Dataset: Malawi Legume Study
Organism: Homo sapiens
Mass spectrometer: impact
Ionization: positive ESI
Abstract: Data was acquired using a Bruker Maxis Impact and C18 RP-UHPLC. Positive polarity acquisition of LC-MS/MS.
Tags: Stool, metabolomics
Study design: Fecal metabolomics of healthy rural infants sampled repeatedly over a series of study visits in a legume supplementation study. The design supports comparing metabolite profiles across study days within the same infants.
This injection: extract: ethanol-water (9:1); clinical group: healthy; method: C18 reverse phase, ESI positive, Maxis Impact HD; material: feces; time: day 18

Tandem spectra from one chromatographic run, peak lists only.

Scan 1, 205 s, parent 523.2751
strong (>30%): 523.2741
medium (5-30%): 84.0889 140.0948 160.1376 173.0957 185.9523 205.1102 206.1092 207.9665 255.1008 273.0494 273.1246 274.1245 295.1620 336.1606 364.1514 375.0902 396.6644 442.2252 477.2433 520.3067 520.9072

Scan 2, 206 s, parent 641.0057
strong (>30%): 602.0210 641.0034
medium (5-30%): 133.0817 137.0786 163.0985 185.0921 193.0740 284.1874 289.9408 317.9609 326.1267 395.0802 424.2608 455.2064 467.9308 480.5417 565.0562 578.8096 606.1996 625.2542 632.7561 639.3012

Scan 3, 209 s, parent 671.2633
strong (>30%): 671.2610
medium (5-30%): 275.1083 371.1473 381.1425 406.9617 467.3769 479.7772 481.1100 507.1335 517.6808 567.7228 576.9388 592.3004 622.0343 623.0187 632.7454 641.0068 641.5035
weak (<5%): 183.1035 347.1224 449.1108 668.7613

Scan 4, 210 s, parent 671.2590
strong (>30%): 671.2638
medium (5-30%): 86.0997 106.9752 164.0729 250.0952 299.1077 301.1002 324.0999 335.2066 341.4070 345.1408 395.3134 444.6717 467.0206 518.1952 532.6747 569.5204 570.2363 602.0262 602.1367 641.4990 668.3036

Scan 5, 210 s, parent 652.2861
strong (>30%): 136.0796 181.0985
medium (5-30%): 233.1275 282.9471 290.9182 299.1354 303.1733 337.7488 352.9637 353.1790 361.1255 394.3127 401.1089 412.3240 452.1779 463.2571 493.2686 510.2870 570.4469 570.7108 622.0318 650.2706

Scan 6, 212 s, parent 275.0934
strong (>30%): 123.0472
medium (5-30%): 83.0901 99.9962 115.0449 124.0534 135.0432 135.1224 153.0605 155.1044 165.0522 173.0867 181.0692 247.8571 258.1796 259.1632 264.1298 270.9922 275.0938
weak (<5%): 141.0720 193.0064 197.8738 235.0615

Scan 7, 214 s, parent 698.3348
strong (>30%): 136.0785
medium (5-30%): 115.0644 137.0887 171.1157 221.0944 245.0809 261.1310 299.1472 300.1442 312.8264 345.1148 346.1992 374.1701 453.1593 529.0203 532.4920 533.1856 537.2398 595.2446 640.2679 640.3129 653.3460

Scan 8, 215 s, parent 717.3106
strong (>30%): 717.3104
medium (5-30%): 211.1400 292.1604 304.1245 313.1182 317.9925 339.1522 351.1444 369.0750 410.0449 415.2531 421.1763 432.1483 459.8907 465.2218 522.6904 544.2695 622.0242 626.6942 693.5262 707.2788 715.3777

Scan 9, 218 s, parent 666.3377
strong (>30%): 136.0782 622.0209
medium (5-30%): 117.1058 172.0557 199.1467 205.9856 233.1298 261.1225 360.1958 374.1775 402.2059 403.0237 405.1458 444.1225 476.2905 504.2266 559.3353 594.2618 595.2462 608.2954 649.6478 657.8460

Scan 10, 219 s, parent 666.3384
strong (>30%): 136.0794 622.0388
medium (5-30%): 117.1068 118.1144 119.0534 137.0818 193.1049 233.1293 261.1261 267.9391 360.1865 374.1724 459.2658 460.2693 537.2308 594.2549 596.2637 608.2953 608.7951 622.1984 623.0339 657.8377

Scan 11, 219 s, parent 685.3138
strong (>30%): 685.3126
medium (5-30%): 130.0795 136.0797 200.1032 230.1113 233.1187 249.0497 307.1448 319.9551 343.7625 351.0267 384.1416 389.1683 417.1952 433.1338 434.1494 499.7307 580.4018 611.1368 622.0201 635.6470 662.1364

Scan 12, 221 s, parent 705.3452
strong (>30%): 136.0773 644.0099
medium (5-30%): 86.1004 117.1095 127.1196 137.0788 183.1147 233.1192 304.2090 327.1416 374.1796 375.1647 384.1532 473.2703 493.1908 501.7279 525.1724 538.2405 594.2644 636.3455 644.3459 697.3307

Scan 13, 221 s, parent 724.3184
strong (>30%): 724.3157
medium (5-30%): 187.1091 213.0587 226.1216 229.1270 229.1575 262.9674 356.1496 384.1550 398.3119 456.1895 456.8282 477.1752 485.2285 512.2225 542.0017 545.7267 580.8439 604.4588 644.0283 702.6000 721.7299

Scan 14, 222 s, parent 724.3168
strong (>30%): 724.3171
medium (5-30%): 155.0937 157.1389 187.1114 192.0701 303.1155 305.1000 351.1209 373.0804 384.6544 390.8551 412.6608 417.2086 420.0477 547.4845 601.2020 610.7285 621.9914 626.9373 654.3700 664.7104 709.8831

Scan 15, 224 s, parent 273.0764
strong (>30%): 273.0787
medium (5-30%): 137.0248 153.0256 163.0429 214.1180 228.1257 250.9366 256.0390
weak (<5%): 123.0489 145.0670 183.0452 189.0592 203.0865 206.1307 207.0208 228.9686 232.9262 242.1030 243.2711 254.0632 263.1439 271.2600

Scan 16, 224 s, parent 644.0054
strong (>30%): 644.0112
medium (5-30%): 220.1259 255.1463 264.1355 301.1544 356.1918 413.1938 418.0432 426.8286 518.0067 542.0106 548.9907 641.0060 641.5038
weak (<5%): 339.0025 397.1684 403.0884 442.2121 455.0448 489.1732 519.9525 541.1967

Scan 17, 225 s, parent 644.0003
strong (>30%): 430.2367 640.9996 641.4976
medium (5-30%): 171.1235 173.1198 179.0728 187.1090 229.1588 252.1524 257.9758 279.1329 308.1385 310.0010 329.1455 404.6889 440.3317 505.9545 546.9606 582.2446 602.0223 622.9805 642.1971

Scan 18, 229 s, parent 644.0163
strong (>30%): 644.0104
medium (5-30%): 166.0656 190.1250 198.0749 217.1025 224.9373 226.9493 304.1299 307.3297 334.1741 387.4442 514.8015 514.9046 591.3502 592.1346 593.0997 603.0941 605.1498 609.2505 622.0377 640.9991 641.5094

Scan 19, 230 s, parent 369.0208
strong (>30%): 86.1014 115.0796 120.9802 168.0119 168.9837 194.9791 228.0098 230.1513 231.0802 243.2128 243.9364 246.9290 247.9352 273.1880 277.2188 300.2204 301.1071 309.1938 349.0056 349.2390 351.2352 353.2644

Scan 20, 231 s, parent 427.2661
strong (>30%): 427.2671
medium (5-30%): 95.0866 116.0768 147.9558 184.0982 220.1040 226.1800 265.2010 269.2377 279.2315 298.9243 302.9310 303.1104 324.1496 342.2328 345.0531 364.6884 386.9680 402.1069 402.6680 425.2092 425.2488

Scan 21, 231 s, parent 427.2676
strong (>30%): 427.2684
medium (5-30%): 116.0753 121.8932 123.0909 152.8904 190.1188 209.1431 240.9627 291.1873 323.1515 332.7667 339.7963 353.1689 353.2464 391.2875 396.6531 408.4914 409.2379 409.8904 410.2908 419.0444 425.2602

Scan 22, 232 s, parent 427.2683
strong (>30%): 427.2667
medium (5-30%): 84.0847 116.0758 131.1198 166.0868 166.9138 210.8878 213.9744 244.1021 253.2000 264.9138 270.1709 288.1948 307.9156 365.1119 367.1717 389.2787 423.0614 425.1626 425.2132 425.2527 425.2992

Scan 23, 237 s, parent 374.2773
strong (>30%): 355.2640
medium (5-30%): 145.1044 213.1647 356.2681 374.2806
weak (<5%): 133.1046 157.1039 159.1208 185.1348 201.1677 207.1428 241.1971 245.1510 247.1701 313.2107 337.2573 357.2715

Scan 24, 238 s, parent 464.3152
strong (>30%): 464.3095
medium (5-30%): 81.0763 121.0661 127.1101 140.9972 153.0487 154.1047 173.0199 175.0892 273.8935 325.0647 344.4174 345.1819 365.3014 396.2519 402.1891 405.2807 406.2775 415.0693 429.3121 446.6763 448.2673

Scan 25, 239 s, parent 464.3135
strong (>30%): 464.3117
medium (5-30%): 86.1004 121.0666 122.0401 154.1064 164.9854 172.0541 185.1344 199.1543 212.0207 253.1933 284.1958 285.1148 291.2027 295.0974 331.1113 389.1808 403.4394 405.2836 422.3044 440.7392 445.1437

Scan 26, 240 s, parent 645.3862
strong (>30%): 143.0869 166.9647 245.1244 252.1894 349.0327 365.1476 380.3042 397.3097 398.3107 403.0781 405.2095 433.3300 436.5330 498.1851 528.1829 533.8483 537.0181 606.6357 607.6073 628.2808 641.8308 643.1769

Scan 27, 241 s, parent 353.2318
strong (>30%): 353.2327
medium (5-30%): 120.0898 145.1057 157.1061 159.1219 245.1533 261.1786 294.2191 337.2460 340.2456 350.3062 351.2147
weak (<5%): 83.0538 152.9970 163.1100 183.9556 233.1115 237.1608 239.1787 247.1662 283.1161 298.1322

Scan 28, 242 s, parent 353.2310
strong (>30%): 353.2311
weak (<5%): 83.0856 109.1057 137.1020 145.1043 147.1163 159.0863 159.1231 171.1174 184.1288 187.0809 189.0660 211.1371 222.1800 227.1814 261.1837 273.1836 319.2413 323.0296 328.9907 348.9975 351.2146

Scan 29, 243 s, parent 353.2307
strong (>30%): 353.2311
weak (<5%): 83.0931 114.0734 133.1071 140.0211 143.1124 163.1180 173.1365 179.0385 184.1542 207.0583 247.0904 260.1704 282.9898 289.8463 294.2507 307.2460 313.0160 328.6617 343.1682 347.2352 351.2047

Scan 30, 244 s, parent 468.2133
strong (>30%): 468.2144
medium (5-30%): 197.1075 213.1033 299.1392 343.1267 392.1645 395.1803 408.1547 408.1820 451.2019 466.1944 466.3001
weak (<5%): 175.1524 211.1347 271.1125 287.1370 331.1258 332.1306 357.2398 378.1428 390.1766 409.1876

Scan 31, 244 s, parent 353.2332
strong (>30%): 353.2331
medium (5-30%): 173.1364 351.2188
weak (<5%): 83.0538 93.0748 135.1179 147.1050 207.1126 215.1413 219.0191 240.0621 245.1534 257.1283 272.2037 272.9093 303.1793 307.1392 322.0839 323.2267 327.1109 342.1622 346.1937

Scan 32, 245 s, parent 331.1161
strong (>30%): 149.0618 315.0497
medium (5-30%): 127.0421 137.0644 161.0977 197.0282 200.8995 201.1279 216.0394 217.0551 220.1066 256.1176 258.0543 264.9655 270.0469 270.0660 273.0232 286.0508 299.1420 307.1354 307.1578 316.0575

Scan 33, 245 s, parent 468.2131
strong (>30%): 468.2142
medium (5-30%): 159.1187 213.1062 287.1376 299.1452 335.1654 343.1354 344.1428 371.2613 393.2404 397.3038 400.0867 408.1869 430.2895 439.7842 466.1915
weak (<5%): 140.0710 212.0970 271.1150 302.1383 363.2426 409.1955

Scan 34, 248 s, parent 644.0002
strong (>30%): 85.0328 129.1010 133.9708 144.0478 173.0224 185.1334 231.1783 245.1464 319.1254 335.0313 345.1760 346.1639 395.9745 415.3136 516.9335 562.0300 570.8460 581.1108 589.0374 591.5948 602.0215 640.9925

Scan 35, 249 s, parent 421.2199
strong (>30%): 221.1190 421.2205
medium (5-30%): 112.0952 150.0721 160.1292 213.1171 251.1837 259.1676 262.1375 263.1530 269.2078 272.1715 299.7141 317.1534 352.9869 355.2701 365.2878 384.3002 390.1974 395.4432 396.2723 419.1980

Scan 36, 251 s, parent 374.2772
strong (>30%): 355.2635
medium (5-30%): 107.0900 117.0743 119.0883 133.1046 135.1213 147.1215 159.1189 171.1173 173.1339 185.1313 199.1517 211.1478 229.1600 235.1715 247.1714 248.1753 259.1697 261.1874 337.2525 356.2726 374.2736

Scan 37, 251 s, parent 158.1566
strong (>30%): 158.1573
medium (5-30%): 102.0957
weak (<5%): 84.9657 103.0977 114.0709 114.9700 116.9808 121.1062 124.9999 128.9550 131.9785 146.9650

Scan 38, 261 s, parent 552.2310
strong (>30%): 395.2278 413.2370 431.2431 493.1936 511.2020 529.2166 530.2159
medium (5-30%): 163.1472 190.9577 233.0864 269.1145 297.1349 414.2413 449.2394 494.1966 495.1855 505.3968 511.1569 512.2205 529.0555 531.2135 549.3380

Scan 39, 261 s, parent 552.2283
strong (>30%): 413.2359 511.2081 529.2154 530.2156
medium (5-30%): 395.2264 396.2282 414.2417 415.2472 431.2492 432.2432 493.1942 494.1974 512.2024 529.1200 531.2135
weak (<5%): 136.9250 147.1208 287.1320 449.2533 513.1987 549.2949

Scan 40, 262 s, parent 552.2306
strong (>30%): 413.2379 511.2072 529.2145
medium (5-30%): 395.2282 396.2312 414.2388 431.2461 432.2492 493.1900 494.1914 511.1702 512.2068 513.2151 530.2144 531.2143 547.2216
weak (<5%): 154.9339 201.1674 215.1830 411.2184 449.2514 552.2337

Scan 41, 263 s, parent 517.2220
strong (>30%): 142.9408 517.2183
medium (5-30%): 109.1101 144.9376 147.1063 185.8393 195.1408 229.1497 261.1954 276.9549 280.1183 303.1253 311.2878 352.9457 357.2890 364.2590 376.2116 429.1309 430.6576 442.2059 464.3835 515.2991

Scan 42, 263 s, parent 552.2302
strong (>30%): 395.2271 413.2356 511.2019 529.2141 530.2173
medium (5-30%): 175.1481 201.1648 396.2300 414.2372 431.2474 493.1923 494.1946 512.2079 513.2151 531.2192
weak (<5%): 233.0863 357.2859 403.1049 415.2104 437.2671 449.2553 552.2325

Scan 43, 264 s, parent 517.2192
strong (>30%): 142.9417 517.2147
medium (5-30%): 149.1331 160.9527 166.0677 252.0956 271.0933 276.2054 286.0471 316.1142 330.1221 357.2784 382.2026 392.1167 448.9918 457.5311 501.0337 503.0837
weak (<5%): 164.0694 285.1190 383.1992 469.2729

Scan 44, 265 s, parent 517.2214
strong (>30%): 142.9420 517.2224
medium (5-30%): 119.0023 143.9388 160.9549 162.1123 179.0462 207.1137 213.1589 215.0259 216.0077 239.0136 240.1949 321.2189 357.2780 374.1873 429.2460 459.2677 468.6590 494.7615 500.3090 515.2809

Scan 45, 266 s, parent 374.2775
strong (>30%): 355.2638 357.2801
medium (5-30%): 101.0634 121.1053 133.1032 135.1208 147.1145 149.1380 159.1166 161.1372 165.1291 175.1518 177.1289 181.1288 183.1202 185.1339 193.1237 201.1648 207.1450 337.2566 358.2849 374.2735

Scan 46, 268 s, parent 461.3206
strong (>30%): 95.0649 119.0890 137.1360 140.0708 148.0654 167.0704 201.0808 267.1413 284.8591 330.9020 334.9936 344.1247 344.1699 373.2530 386.4099 402.0493 417.1954 420.2499 421.3099 428.3558 452.2297 459.2935

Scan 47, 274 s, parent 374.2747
strong (>30%): 355.2635
medium (5-30%): 199.1495 213.1662 239.1809 245.1550 337.2552 356.2675 374.2783
weak (<5%): 145.1048 159.1196 227.1815 254.2042 273.1874 319.2432 357.2699

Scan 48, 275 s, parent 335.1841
strong (>30%): 335.1839
medium (5-30%): 277.1414 309.1127 333.2053
weak (<5%): 95.0874 107.0891 117.9992 125.0978 193.0698 202.8292 227.1784 237.0282 241.1790 253.2184 255.1636 268.0810 269.2222 282.0818 287.1267 291.1862 313.1789 333.1161

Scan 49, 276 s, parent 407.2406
strong (>30%): 407.2420
weak (<5%): 83.0096 126.0235 131.0855 194.8204 216.1104 243.1396 280.2673 283.1506 291.1714 337.2155 338.2054 360.9304 366.9112 371.1621 371.2719 379.1506 380.2908 387.1294 388.2300 389.2485 405.2360

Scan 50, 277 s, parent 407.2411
strong (>30%): 407.2421
weak (<5%): 81.0740 82.0772 190.9481 202.1490 223.0961 225.0942 235.0038 253.8620 255.0720 256.0532 283.8147 285.0157 285.9146 293.1119 301.1315 321.1671 352.9927 361.0949 381.3145 391.0100 394.0040

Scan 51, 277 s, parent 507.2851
strong (>30%): 201.1051 507.2837
medium (5-30%): 145.0812 146.0630 150.1327 171.0673 173.1106 177.0786 184.0744 196.9096 202.1061 213.1243 271.7077 290.8506 323.2388 382.1737 395.1882 448.0247 452.2870 454.3413 456.1004 479.2977

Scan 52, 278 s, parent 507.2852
strong (>30%): 201.1014 507.2803
medium (5-30%): 116.0577 125.0985 130.0899 136.0668 137.0408 140.0503 145.1017 157.8660 173.0682 173.1086 282.0794 289.1268 337.2268 347.8713 393.1587 431.0555 465.2682 500.2503 505.2226 505.2722

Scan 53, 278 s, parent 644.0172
strong (>30%): 644.0080
medium (5-30%): 250.1095 268.9587 269.0262 301.0788 331.1654 343.1990 367.0648 394.1016 457.9602 466.2232 478.8942 516.2925 527.2515 536.9839 568.0212 568.1138 609.9830 625.3264 641.0046 641.4331 641.8087

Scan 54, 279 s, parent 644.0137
strong (>30%): 644.0085
medium (5-30%): 111.0715 166.0518 256.1653 285.1496 316.9878 317.0579 317.9963 333.1589 353.1321 471.2450 475.1934 489.0230 514.2442 523.1826 537.0552 549.2754 562.0162 579.1918 602.0256 615.6810 640.9884

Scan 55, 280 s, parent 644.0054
strong (>30%): 644.0134
medium (5-30%): 124.0816 173.0118 215.9196 259.1713 294.2153 322.0382 400.1710 409.1898 452.0258 493.1535 498.7963 508.1170 515.5205 523.7106 573.5966 595.9554 622.0214 625.0295 626.0741 641.5023 642.3527

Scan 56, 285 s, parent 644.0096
strong (>30%): 644.0084
medium (5-30%): 246.9310 434.0071 435.6904 622.0269 634.9897 641.0007 641.5099
weak (<5%): 116.0775 228.1293 229.0648 283.1221 352.9484 403.9720 495.1981 522.6060 550.6943 570.1611 573.7361 602.0139 604.0920 624.2565

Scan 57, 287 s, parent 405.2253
strong (>30%): 405.2242
medium (5-30%): 84.0836 151.1529 161.0542 162.1044 181.8014 231.1767 247.0907 260.9332 277.0424 281.0978 309.1668 313.9524 321.0918 323.8634 334.9285 337.1954 344.2719 345.9618 373.1847 380.9936 389.2776

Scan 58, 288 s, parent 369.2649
strong (>30%): 229.1478 277.2142 351.2643 360.0222
medium (5-30%): 105.0638 107.0785 123.1234 147.0268 159.1196 230.1493 232.9570 247.9309 283.8619 309.1523 329.8324 332.1206 342.1230 348.0043 348.4168 348.6764 367.2966 369.2694

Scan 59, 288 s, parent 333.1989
strong (>30%): 85.1041 97.0648 103.0607 149.0656 152.9417 175.0308 204.8344 225.9202 238.0203 240.2489 242.9354 248.1622 256.1478 285.1426 286.0476 308.9744 312.1563 313.0295 314.8946 315.0533 324.7850 330.9698

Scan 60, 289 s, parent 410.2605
strong (>30%): 410.2586
medium (5-30%): 102.0656 157.1049 185.1008 189.0290 227.1773 254.1344 256.1425 286.1101 292.8827 293.1949 332.9071 333.1747 337.1581 349.1669 352.1957 367.1750 369.6577 382.2240 385.1806 391.3641 401.0527
